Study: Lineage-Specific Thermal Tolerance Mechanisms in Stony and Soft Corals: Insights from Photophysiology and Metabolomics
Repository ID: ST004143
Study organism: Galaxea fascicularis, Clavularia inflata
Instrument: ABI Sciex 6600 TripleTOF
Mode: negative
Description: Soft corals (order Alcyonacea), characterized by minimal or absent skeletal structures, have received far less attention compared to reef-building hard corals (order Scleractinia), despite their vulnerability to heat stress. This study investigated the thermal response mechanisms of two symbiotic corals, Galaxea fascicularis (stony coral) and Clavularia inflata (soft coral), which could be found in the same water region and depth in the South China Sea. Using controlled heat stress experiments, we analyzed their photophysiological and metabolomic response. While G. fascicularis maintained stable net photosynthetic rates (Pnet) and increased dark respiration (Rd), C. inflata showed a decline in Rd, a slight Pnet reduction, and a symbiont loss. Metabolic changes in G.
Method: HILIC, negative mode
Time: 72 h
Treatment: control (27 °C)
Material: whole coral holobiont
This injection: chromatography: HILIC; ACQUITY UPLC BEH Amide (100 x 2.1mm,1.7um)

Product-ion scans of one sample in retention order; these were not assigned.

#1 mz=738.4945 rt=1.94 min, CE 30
Mass | 275.1920 | 275.2024 | 303.2461 | 304.2318 | 304.2452 | 305.2390 | 305.2496 | 377.2439 | 443.7591 | 444.4318 | 464.3167 | 535.4734 | 721.4491
relative abundance | 172 | 344 | 301 | 301 | 181 | 90 | 181 | 201 | 73 | 291 | 149 | 999 | 278

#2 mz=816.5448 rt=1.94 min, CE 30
Mass | 75.0087 | 103.0027 | 532.4753 | 619.3643 | 695.4556 | 710.2811 | 712.5394 | 739.5193 | 742.5380 | 754.5562 | 764.5265 | 766.5284 | 766.5746 | 784.5476
relative abundance | 42 | 319 | 25 | 34 | 17 | 26 | 999 | 18 | 434 | 18 | 24 | 39 | 26 | 63

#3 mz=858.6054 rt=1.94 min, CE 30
Mass | 255.2318 | 283.2444 | 327.2349 | 696.4730 | 737.5407 | 738.5447 | 739.5106 | 754.5340 | 766.5699 | 784.5763 | 799.5304 | 808.6191 | 858.6122
relative abundance | 24 | 16 | 218 | 21 | 11 | 14 | 61 | 14 | 14 | 999 | 23 | 20 | 300

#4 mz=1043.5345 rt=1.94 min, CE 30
Mass | 655.3400 | 673.3339 | 681.3556 | 700.3528 | 707.3726 | 784.5595 | 784.5880 | 983.5568 | 983.5814 | 1043.5458
relative abundance | 17 | 8 | 8 | 15 | 6 | 6 | 10 | 10 | 14 | 999

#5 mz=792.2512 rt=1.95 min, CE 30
Mass | 302.2267 | 303.2364 | 329.2440 | 531.1763 | 607.1883 | 647.2070 | 671.4927 | 718.5583 | 731.6088 | 740.5244 | 742.5203 | 742.5483 | 751.5638 | 758.5095
relative abundance | 88 | 124 | 129 | 362 | 999 | 103 | 53 | 217 | 82 | 110 | 55 | 414 | 292 | 419

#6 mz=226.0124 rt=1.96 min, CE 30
Mass | 94.0651 | 97.0293 | 123.0309 | 143.0368
relative abundance | 999 | 677 | 761 | 821

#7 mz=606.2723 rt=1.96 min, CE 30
Mass | 61.9884 | 141.0565 | 275.2110 | 464.3057 | 491.3316 | 519.3317 | 546.3260 | 579.3356
relative abundance | 327 | 33 | 138 | 60 | 276 | 189 | 129 | 999

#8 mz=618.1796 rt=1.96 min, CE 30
Mass | 61.9882 | 396.2252 | 420.2499 | 464.3087 | 465.2935 | 465.3192 | 541.3012 | 541.3208 | 559.3158 | 559.3423 | 591.3461
relative abundance | 35 | 33 | 90 | 12 | 47 | 12 | 13 | 26 | 52 | 52 | 999

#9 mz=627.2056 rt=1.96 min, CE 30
Mass | 70.0315 | 551.1917
relative abundance | 45 | 999

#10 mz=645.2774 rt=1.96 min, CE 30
Mass | 75.0113 | 103.0033 | 464.3172 | 618.3759
relative abundance | 53 | 18 | 56 | 999

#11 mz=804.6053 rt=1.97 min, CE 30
Mass | 281.2471 | 305.2371 | 466.3305 | 683.4986 | 729.5575 | 730.5779 | 752.5472 | 752.5706 | 754.5781
relative abundance | 31 | 11 | 16 | 21 | 13 | 999 | 36 | 49 | 77

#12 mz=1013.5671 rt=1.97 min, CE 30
Mass | 103.0032 | 196.0565 | 695.3367 | 730.5759 | 900.2964 | 909.5895 | 953.5308 | 969.5898 | 1013.5565
relative abundance | 285 | 281 | 423 | 759 | 722 | 484 | 248 | 999 | 958

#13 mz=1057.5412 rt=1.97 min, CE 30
Mass | 379.1191 | 1057.5330
relative abundance | 218 | 999

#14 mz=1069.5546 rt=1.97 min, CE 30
Mass | 1066.1512 | 1069.5630
relative abundance | 6 | 999

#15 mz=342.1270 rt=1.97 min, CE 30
Mass | 61.9909 | 109.0771 | 126.0564 | 153.0632 | 153.0710 | 161.0451 | 162.0457
relative abundance | 13 | 95 | 999 | 80 | 27 | 23 | 23

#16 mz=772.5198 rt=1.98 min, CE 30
Mass | 293.1768 | 325.1912 | 325.2049 | 464.3215 | 532.4879 | 619.3651 | 712.5406 | 712.6555 | 712.7117 | 713.4106 | 731.6063 | 736.5414 | 770.0456 | 772.5167
relative abundance | 22 | 10 | 32 | 9 | 11 | 20 | 767 | 13 | 8 | 11 | 13 | 11 | 14 | 999

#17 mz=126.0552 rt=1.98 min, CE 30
Mass | 42.0010
relative abundance | 999

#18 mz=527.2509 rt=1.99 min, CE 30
Mass | 114.0226 | 225.0024 | 233.1474 | 253.0912 | 273.1861 | 291.1929 | 299.0417 | 331.2561 | 464.3175 | 483.2186 | 483.2423 | 527.2561
relative abundance | 11 | 16 | 8 | 56 | 22 | 63 | 27 | 10 | 34 | 314 | 6 | 999

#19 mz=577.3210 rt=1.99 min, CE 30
Mass | 137.1294 | 253.0917 | 326.1689 | 339.0797 | 341.2153 | 393.2283 | 393.2534 | 462.2998 | 490.2754 | 490.3164 | 513.2521 | 532.2940 | 550.3176 | 577.3136
relative abundance | 29 | 52 | 44 | 165 | 15 | 16 | 49 | 999 | 72 | 208 | 111 | 38 | 965 | 235

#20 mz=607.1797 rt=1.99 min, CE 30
Mass | 61.9911 | 492.3517 | 503.1764 | 505.1930 | 531.1732 | 531.2439 | 547.1730 | 563.1968 | 563.2166 | 575.1730 | 580.3305 | 580.3685 | 607.1885
relative abundance | 15 | 40 | 10 | 36 | 999 | 16 | 48 | 32 | 21 | 16 | 16 | 76 | 39

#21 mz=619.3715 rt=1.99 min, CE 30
Mass | 421.2698 | 542.3290 | 560.3329 | 592.3635 | 619.3748
relative abundance | 34 | 69 | 57 | 999 | 795

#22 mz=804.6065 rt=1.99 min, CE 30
Mass | 281.2472 | 466.3300 | 592.3592 | 619.3727 | 722.5256 | 728.2402 | 730.5755 | 742.5925 | 752.5588 | 752.5848 | 754.5666 | 754.5897 | 804.6104
relative abundance | 26 | 15 | 26 | 48 | 12 | 13 | 999 | 12 | 26 | 18 | 12 | 15 | 62

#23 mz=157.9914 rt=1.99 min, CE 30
Mass | 61.9914 | 79.9605 | 94.0314 | 157.9936
relative abundance | 203 | 998 | 999 | 827

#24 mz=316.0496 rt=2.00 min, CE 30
Mass | 59.0153 | 71.0155 | 79.9597 | 116.9292 | 144.0111 | 157.9868 | 157.9974 | 172.0080 | 188.0121 | 212.0010
relative abundance | 167 | 229 | 851 | 59 | 261 | 239 | 410 | 999 | 373 | 79

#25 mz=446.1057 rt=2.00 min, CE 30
Mass | 61.9888 | 148.0045 | 196.0607
relative abundance | 999 | 221 | 306

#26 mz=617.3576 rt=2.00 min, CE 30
Mass | 401.2511 | 419.2600 | 464.3106 | 540.3142 | 558.3260 | 590.3477 | 590.4447 | 617.3623
relative abundance | 14 | 39 | 11 | 61 | 33 | 999 | 10 | 670

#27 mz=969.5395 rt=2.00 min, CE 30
Mass | 275.2036 | 377.7380 | 378.0463 | 379.1180 | 397.1428 | 632.3527 | 633.3564 | 655.3040 | 655.3370 | 724.5110 | 894.6949 | 895.7011 | 909.5743 | 969.5252
relative abundance | 39 | 24 | 55 | 61 | 25 | 16 | 43 | 32 | 44 | 17 | 19 | 42 | 303 | 999

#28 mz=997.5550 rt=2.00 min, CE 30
Mass | 937.5767 | 969.5464 | 994.3829 | 997.5662
relative abundance | 15 | 15 | 13 | 999

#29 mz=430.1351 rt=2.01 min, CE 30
Mass | 61.9888 | 66.0003 | 89.0257 | 97.0316 | 112.0373 | 119.0355 | 125.0221 | 157.9929 | 172.0048 | 345.0200
relative abundance | 371 | 361 | 340 | 383 | 999 | 182 | 435 | 70 | 655 | 619

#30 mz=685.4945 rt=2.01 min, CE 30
Mass | 59.0161 | 61.9887 | 333.2673 | 482.4248 | 577.2537 | 578.2465 | 685.4951
relative abundance | 12 | 8 | 29 | 35 | 13 | 164 | 999

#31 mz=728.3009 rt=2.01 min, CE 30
Mass | 279.2295 | 555.2840 | 669.3713
relative abundance | 35 | 999 | 32

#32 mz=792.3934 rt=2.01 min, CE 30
Mass | 253.2141 | 419.2627 | 531.1672 | 592.3683 | 607.1788 | 619.3309 | 619.3680 | 619.3983 | 671.4387 | 671.4569 | 718.5433 | 730.5448 | 740.5206 | 742.5489
relative abundance | 81 | 130 | 469 | 247 | 999 | 142 | 933 | 79 | 99 | 181 | 238 | 206 | 329 | 277

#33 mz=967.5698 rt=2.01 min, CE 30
Mass | 240.0453 | 275.1958 | 397.1205 | 631.3181 | 651.3573 | 907.5283
relative abundance | 121 | 291 | 194 | 98 | 249 | 999

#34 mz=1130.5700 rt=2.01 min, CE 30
Mass | 174.0186 | 379.1132 | 655.3137 | 673.3491 | 700.3962 | 957.5495 | 957.5973 | 1130.5751
relative abundance | 101 | 88 | 92 | 23 | 48 | 501 | 209 | 999

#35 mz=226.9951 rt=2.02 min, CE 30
Mass | 41.0052 | 41.9998 | 59.0134 | 61.9876 | 71.0178 | 83.0160 | 99.0069 | 99.0170 | 112.9818 | 112.9918 | 137.0125 | 143.0014
relative abundance | 401 | 271 | 802 | 658 | 880 | 190 | 831 | 416 | 444 | 999 | 733 | 749

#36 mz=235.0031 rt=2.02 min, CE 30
Mass | 59.0145 | 61.9890 | 73.0295 | 157.9931
relative abundance | 10 | 999 | 12 | 49

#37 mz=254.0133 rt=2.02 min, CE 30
Mass | 61.9889 | 79.7130 | 79.9588 | 141.9804
relative abundance | 999 | 20 | 71 | 54

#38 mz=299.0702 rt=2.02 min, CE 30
Mass | 59.0156 | 61.9876 | 67.0321 | 126.0584 | 193.0284 | 223.0257 | 282.9998
relative abundance | 468 | 999 | 249 | 798 | 141 | 303 | 341

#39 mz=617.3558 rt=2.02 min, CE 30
Mass | 401.2589 | 419.2426 | 464.3128 | 504.2889 | 528.3312 | 530.3232 | 540.3107 | 558.3043 | 558.3324 | 590.3452 | 590.4215 | 617.3566
relative abundance | 14 | 24 | 12 | 13 | 10 | 10 | 87 | 44 | 28 | 999 | 16 | 609

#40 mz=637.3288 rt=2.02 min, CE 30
Mass | 267.2611 | 464.3140 | 464.3854 | 555.3060 | 557.2389 | 590.3439 | 593.2635 | 610.3640 | 617.3559 | 617.4064
relative abundance | 11 | 999 | 25 | 14 | 10 | 20 | 18 | 18 | 22 | 11

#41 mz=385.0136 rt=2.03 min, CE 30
Mass | 59.0157 | 96.0097 | 112.0171 | 112.0387 | 113.0632 | 124.0407 | 138.0537 | 156.0656 | 188.0052 | 190.0106 | 210.0408 | 224.0938 | 226.0702 | 354.9464
relative abundance | 62 | 47 | 225 | 67 | 211 | 297 | 113 | 999 | 120 | 50 | 92 | 45 | 81 | 57

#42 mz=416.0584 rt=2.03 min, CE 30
Mass | 61.9883 | 61.9942 | 97.9697 | 139.0595 | 143.0016 | 144.0106 | 157.9851 | 243.1800
relative abundance | 150 | 75 | 353 | 224 | 341 | 999 | 120 | 371

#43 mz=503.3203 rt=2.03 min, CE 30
Mass | 112.0390 | 172.0039 | 196.0584 | 267.1887 | 421.2699 | 476.3132
relative abundance | 61 | 100 | 27 | 125 | 391 | 999

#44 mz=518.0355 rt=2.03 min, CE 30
Mass | 61.9871 | 79.9557 | 157.9871 | 172.0069 | 265.0695 | 345.0237
relative abundance | 12 | 40 | 120 | 242 | 36 | 999

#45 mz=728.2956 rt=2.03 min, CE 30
Mass | 555.2841 | 555.3262
relative abundance | 999 | 54

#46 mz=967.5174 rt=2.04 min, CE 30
Mass | 172.0067 | 379.1245 | 631.3301 | 649.3538 | 651.3676 | 655.3406 | 752.5678 | 794.5740 | 794.6117 | 907.5466 | 967.5177
relative abundance | 9 | 17 | 28 | 23 | 66 | 26 | 31 | 38 | 51 | 128 | 999

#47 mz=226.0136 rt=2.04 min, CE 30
Mass | 57.0392 | 59.0140 | 71.0184 | 94.0658 | 113.0222 | 143.0418 | 150.0234
relative abundance | 183 | 279 | 409 | 999 | 258 | 145 | 445

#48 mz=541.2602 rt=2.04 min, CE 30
Mass | 112.0420 | 119.0401 | 153.9970 | 161.0446 | 235.0796 | 243.1669 | 253.0898 | 269.1581 | 287.1637 | 305.1753 | 305.1976 | 367.2027
relative abundance | 32 | 27 | 19 | 45 | 31 | 16 | 278 | 17 | 107 | 999 | 13 | 39

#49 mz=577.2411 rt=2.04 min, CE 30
Mass | 157.9878 | 253.0955 | 299.0482 | 339.0805 | 341.2098 | 393.2377 | 462.2943 | 490.2964 | 532.3022 | 550.3178 | 577.2400
relative abundance | 31 | 24 | 43 | 73 | 46 | 20 | 999 | 105 | 63 | 913 | 120

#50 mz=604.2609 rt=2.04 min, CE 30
Mass | 61.9887 | 253.0948 | 272.1721 | 577.3469
relative abundance | 999 | 174 | 60 | 175

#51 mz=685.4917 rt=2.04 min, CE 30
Mass | 59.0140 | 482.4237 | 578.2420 | 658.3676 | 685.4937
relative abundance | 7 | 13 | 111 | 52 | 999

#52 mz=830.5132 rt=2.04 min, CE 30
Mass | 331.2660 | 657.4962 | 685.4935 | 709.5206 | 710.5198 | 710.5367 | 720.3539 | 748.5369 | 756.5878 | 768.5859 | 780.5989 | 798.5484 | 803.5488 | 812.5781
relative abundance | 32 | 774 | 34 | 87 | 35 | 35 | 46 | 83 | 999 | 60 | 466 | 61 | 37 | 74

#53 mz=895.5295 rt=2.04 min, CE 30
Mass | 303.2295 | 549.2952 | 720.5121 | 722.5165 | 748.5196 | 756.6057 | 821.5978 | 830.6099 | 835.5493 | 895.5299
relative abundance | 102 | 17 | 39 | 999 | 50 | 20 | 57 | 79 | 53 | 164

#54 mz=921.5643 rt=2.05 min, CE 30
Mass | 301.2166 | 748.5017 | 748.5308 | 894.6374 | 903.5441 | 903.5659 | 921.5664
relative abundance | 15 | 10 | 169 | 13 | 111 | 31 | 999

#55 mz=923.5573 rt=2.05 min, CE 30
Mass | 303.2336 | 464.3199 | 748.5500 | 750.5456 | 750.6129 | 829.5951 | 903.5557 | 905.5632 | 921.5599 | 921.5857 | 921.6998 | 923.5673
relative abundance | 13 | 12 | 37 | 999 | 49 | 11 | 12 | 49 | 29 | 17 | 23 | 219

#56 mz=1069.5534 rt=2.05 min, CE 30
Mass | 1009.6025 | 1069.5673
relative abundance | 5 | 999

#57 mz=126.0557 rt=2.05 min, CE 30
Mass | 42.0014
relative abundance | 999

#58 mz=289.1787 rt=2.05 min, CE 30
Mass | 61.9893 | 87.0034 | 94.0658 | 100.0019 | 136.0117 | 138.0478 | 138.0610 | 182.0463
relative abundance | 999 | 14 | 58 | 45 | 70 | 53 | 53 | 173

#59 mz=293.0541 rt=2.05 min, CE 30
Mass | 61.9882 | 81.0335 | 82.0339 | 96.9598 | 123.0445 | 124.0377 | 156.0509 | 158.9585 | 220.1391 | 221.1406 | 221.1544 | 236.1055
relative abundance | 423 | 242 | 324 | 353 | 298 | 699 | 559 | 226 | 266 | 400 | 999 | 757

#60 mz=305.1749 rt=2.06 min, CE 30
Mass | 61.9827 | 75.0117 | 79.0199 | 97.0269 | 109.0367 | 113.0215 | 114.9369 | 143.1031
relative abundance | 148 | 163 | 167 | 185 | 589 | 999 | 806 | 450

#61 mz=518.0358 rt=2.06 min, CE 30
Mass | 157.9884 | 172.0038 | 265.0643 | 345.0233 | 416.1442 | 436.2805
relative abundance | 171 | 130 | 85 | 999 | 43 | 153

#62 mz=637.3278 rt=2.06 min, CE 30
Mass | 464.2593 | 464.3136 | 555.2797 | 557.2253 | 610.3398 | 610.3616
relative abundance | 29 | 999 | 26 | 11 | 10 | 17

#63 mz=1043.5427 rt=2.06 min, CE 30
Mass | 464.3142 | 655.3377 | 870.5933 | 983.5768 | 1043.5504
relative abundance | 16 | 13 | 10 | 26 | 999

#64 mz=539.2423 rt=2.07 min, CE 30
Mass | 57.9783 | 101.0212 | 139.0421 | 182.0413 | 187.1202 | 241.1584 | 253.0934 | 259.1767 | 265.1391 | 285.1454 | 286.0489 | 303.1607 | 428.0670 | 451.2290
relative abundance | 117 | 103 | 61 | 69 | 211 | 559 | 490 | 248 | 669 | 173 | 999 | 671 | 531 | 218

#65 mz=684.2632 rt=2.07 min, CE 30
Mass | 61.9889 | 481.4164 | 509.2776 | 513.2451 | 558.2589 | 575.4124 | 577.2390 | 621.2819 | 625.3494 | 657.3620
relative abundance | 45 | 12 | 30 | 45 | 44 | 48 | 999 | 50 | 27 | 75

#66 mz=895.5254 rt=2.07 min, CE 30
Mass | 303.2318 | 549.2936 | 722.5131 | 722.6034 | 821.5958 | 877.5351 | 895.5329
relative abundance | 20 | 15 | 999 | 28 | 56 | 21 | 20

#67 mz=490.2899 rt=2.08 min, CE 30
Mass | 61.9869 | 78.9663 | 120.0145 | 148.0111 | 152.9928 | 157.9915 | 224.0352 | 297.2754 | 401.2514 | 419.2599
relative abundance | 37 | 84 | 172 | 77 | 156 | 40 | 188 | 54 | 662 | 999

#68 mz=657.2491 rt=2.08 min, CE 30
Mass | 140.0132 | 577.2487
relative abundance | 43 | 999

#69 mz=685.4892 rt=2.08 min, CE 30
Mass | 168.0099 | 281.2432 | 578.2545 | 657.5037 | 657.5260 | 685.4979
relative abundance | 6 | 6 | 82 | 36 | 11 | 999

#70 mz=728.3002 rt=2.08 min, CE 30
Mass | 553.5128 | 555.2850 | 685.4813
relative abundance | 15 | 999 | 27

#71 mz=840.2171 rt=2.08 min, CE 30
Mass | 531.1653 | 607.1819 | 667.1983 | 667.2180 | 751.5488 | 766.5406 | 766.5768 | 766.6466 | 780.2180 | 780.5997 | 781.5061 | 790.5629 | 822.5619 | 822.6001
relative abundance | 217 | 776 | 999 | 525 | 188 | 569 | 628 | 166 | 96 | 335 | 72 | 72 | 98 | 74

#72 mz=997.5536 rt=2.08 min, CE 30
Mass | 905.5143 | 937.5400 | 937.5851 | 997.5654
relative abundance | 5 | 7 | 7 | 999

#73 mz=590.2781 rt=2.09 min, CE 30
Mass | 61.9900 | 138.0570 | 143.0742 | 153.0643 | 157.9968 | 464.3348 | 491.3499 | 544.3224 | 563.3226 | 563.3409 | 563.3777
relative abundance | 489 | 235 | 192 | 198 | 50 | 346 | 711 | 561 | 143 | 285 | 999

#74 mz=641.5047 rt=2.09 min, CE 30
Mass | 78.9589 | 466.2419 | 468.3258 | 556.2886 | 641.5050
relative abundance | 6 | 19 | 9 | 54 | 999

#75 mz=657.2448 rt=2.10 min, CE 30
Mass | 577.2465 | 621.2644 | 655.4049 | 657.2459
relative abundance | 999 | 26 | 26 | 23

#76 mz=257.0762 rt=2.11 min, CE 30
Mass | 41.9985 | 79.9565 | 81.9595 | 84.0112 | 172.0076
relative abundance | 103 | 999 | 241 | 49 | 872

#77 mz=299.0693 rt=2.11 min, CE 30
Mass | 41.9980 | 61.9874 | 126.0525
relative abundance | 194 | 999 | 419

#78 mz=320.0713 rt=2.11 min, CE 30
Mass | 61.9894
relative abundance | 999

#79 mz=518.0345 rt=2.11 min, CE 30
Mass | 157.9899 | 172.0059 | 345.0237 | 436.2716 | 436.2892
relative abundance | 350 | 235 | 999 | 166 | 42

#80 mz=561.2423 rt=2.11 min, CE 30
Mass | 253.0982 | 381.2683 | 462.2955 | 516.3051 | 534.3298
relative abundance | 999 | 409 | 300 | 317 | 726

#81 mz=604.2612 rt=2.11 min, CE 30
Mass | 61.9872 | 253.0826 | 307.1782 | 308.2022 | 489.3216 | 577.3385 | 604.2583
relative abundance | 999 | 66 | 180 | 145 | 91 | 148 | 51

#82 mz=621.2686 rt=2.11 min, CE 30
Mass | 236.1070 | 283.2362 | 327.2310 | 328.2317 | 390.1739 | 486.2139 | 506.3224 | 513.2417 | 546.3408 | 547.3460 | 562.3615 | 577.2531 | 594.3344 | 594.3808
relative abundance | 22 | 15 | 59 | 64 | 26 | 23 | 20 | 40 | 41 | 95 | 20 | 999 | 17 | 200

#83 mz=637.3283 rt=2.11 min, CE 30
Mass | 196.0351 | 462.3091 | 464.2765 | 464.3184 | 555.2651 | 555.2950 | 557.2280 | 557.2521
relative abundance | 14 | 15 | 51 | 999 | 13 | 43 | 28 | 13

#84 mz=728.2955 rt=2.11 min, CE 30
Mass | 428.0756 | 555.2830
relative abundance | 16 | 999

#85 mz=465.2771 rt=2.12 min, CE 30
Mass | 78.9581 | 140.0123 | 148.0051 | 152.9965 | 196.0391 | 197.0378 | 267.2657 | 268.2707 | 376.2325 | 394.2434 | 404.2539 | 404.2700
relative abundance | 342 | 269 | 143 | 222 | 999 | 252 | 259 | 923 | 80 | 247 | 166 | 222

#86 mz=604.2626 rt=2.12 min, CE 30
Mass | 61.9883 | 157.0852 | 308.1982 | 465.2754 | 465.3212
relative abundance | 999 | 74 | 285 | 255 | 733

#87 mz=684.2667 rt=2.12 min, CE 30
Mass | 61.9886 | 558.2842 | 560.2688 | 575.3830 | 577.2462 | 602.3032 | 621.2632 | 621.2867 | 657.3798 | 684.2666
relative abundance | 30 | 22 | 19 | 15 | 999 | 15 | 24 | 35 | 28 | 37

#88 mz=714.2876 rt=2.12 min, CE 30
Mass | 187.9999 | 188.0071 | 188.0524 | 190.0136 | 253.0983 | 577.2645 | 595.1696
relative abundance | 689 | 115 | 344 | 231 | 999 | 201 | 204

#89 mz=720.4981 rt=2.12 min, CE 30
Mass | 257.2257 | 301.2214 | 301.2454 | 418.2667 | 436.2811 | 720.5060
relative abundance | 24 | 295 | 5 | 9 | 28 | 999

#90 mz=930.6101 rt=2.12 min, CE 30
Mass | 273.1876 | 302.2180 | 327.2319 | 397.1300 | 398.1298 | 398.1429 | 564.2901 | 673.3408 | 750.5363 | 750.5791 | 780.5859 | 832.5587 | 856.5736 | 930.6147
relative abundance | 34 | 18 | 199 | 71 | 41 | 92 | 61 | 99 | 210 | 70 | 143 | 103 | 999 | 203

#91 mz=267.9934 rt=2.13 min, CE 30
Mass | 59.0151 | 61.9920 | 65.9988 | 66.0058 | 79.9584 | 94.9796 | 164.0346 | 172.0165 | 184.0310 | 194.0457
relative abundance | 532 | 999 | 375 | 375 | 567 | 787 | 148 | 908 | 470 | 161
